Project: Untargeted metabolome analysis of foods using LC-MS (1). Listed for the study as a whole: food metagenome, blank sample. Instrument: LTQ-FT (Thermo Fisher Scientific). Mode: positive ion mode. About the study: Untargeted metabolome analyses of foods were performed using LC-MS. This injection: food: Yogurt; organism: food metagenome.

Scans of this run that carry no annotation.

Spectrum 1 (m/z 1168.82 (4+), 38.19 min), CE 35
large (>25%) | 1095.456, 1241.577, 1309.314, 1363.331, 1406.398, 1460.327, 1988.726
medium (5-25%) | 1022.707, 1969.035, 1997.144

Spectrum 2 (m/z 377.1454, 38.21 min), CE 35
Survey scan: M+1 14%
large (>25%) | 243.088
medium (5-25%) | 359.229

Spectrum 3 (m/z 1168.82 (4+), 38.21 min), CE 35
large (>25%) | 1095.518, 1241.596, 1309.369, 1363.332, 1406.477, 1460.556, 1983.105, 1990.567
medium (5-25%) | 1972.780, 1984.375

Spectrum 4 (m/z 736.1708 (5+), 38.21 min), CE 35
large (>25%) | 516.899, 711.134, 774.733, 874.408, 1065.904
medium (5-25%) | 633.105, 687.427, 846.507, 953.228, 1859.060

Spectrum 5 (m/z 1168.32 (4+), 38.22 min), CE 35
large (>25%) | 1022.520, 1095.369, 1309.084, 1363.042, 1460.081, 1950.139, 1961.011, 1963.779, 1973.125, 1977.676

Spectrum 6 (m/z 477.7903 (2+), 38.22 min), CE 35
large (>25%) | 412.349, 710.522
medium (5-25%) | 355.735, 362.766, 398.294, 403.362, 404.013, 469.017, 711.519
small (<5%) | 823.570

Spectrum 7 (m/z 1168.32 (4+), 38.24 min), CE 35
large (>25%) | 1309.038, 1363.148, 1961.809, 1971.639, 1999.872
medium (5-25%) | 1095.228, 1241.423, 1460.011, 1992.094, 1993.555

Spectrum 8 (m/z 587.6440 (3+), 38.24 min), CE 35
large (>25%) | 532.722, 763.129, 798.639
medium (5-25%) | 509.091, 699.041

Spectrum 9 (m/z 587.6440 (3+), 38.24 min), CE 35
large (>25%) | 532.887, 763.232, 798.747
medium (5-25%) | 509.178, 699.115
small (<5%) | 237.183, 575.364

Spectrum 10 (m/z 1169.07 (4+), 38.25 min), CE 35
large (>25%) | 1095.583, 1241.812, 1309.436, 1363.481, 1460.480
medium (5-25%) | 982.282, 1192.636, 1406.470, 1411.552, 1972.118

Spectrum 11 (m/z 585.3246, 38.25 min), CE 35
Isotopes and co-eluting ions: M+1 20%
large (>25%) | 328.297, 437.111, 567.388
medium (5-25%) | 409.077, 454.218, 550.357, 568.251
small (<5%) | 196.972

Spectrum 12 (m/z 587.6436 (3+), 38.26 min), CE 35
large (>25%) | 532.854, 763.217, 798.742
medium (5-25%) | 509.108, 575.304, 699.222
small (<5%) | 799.656
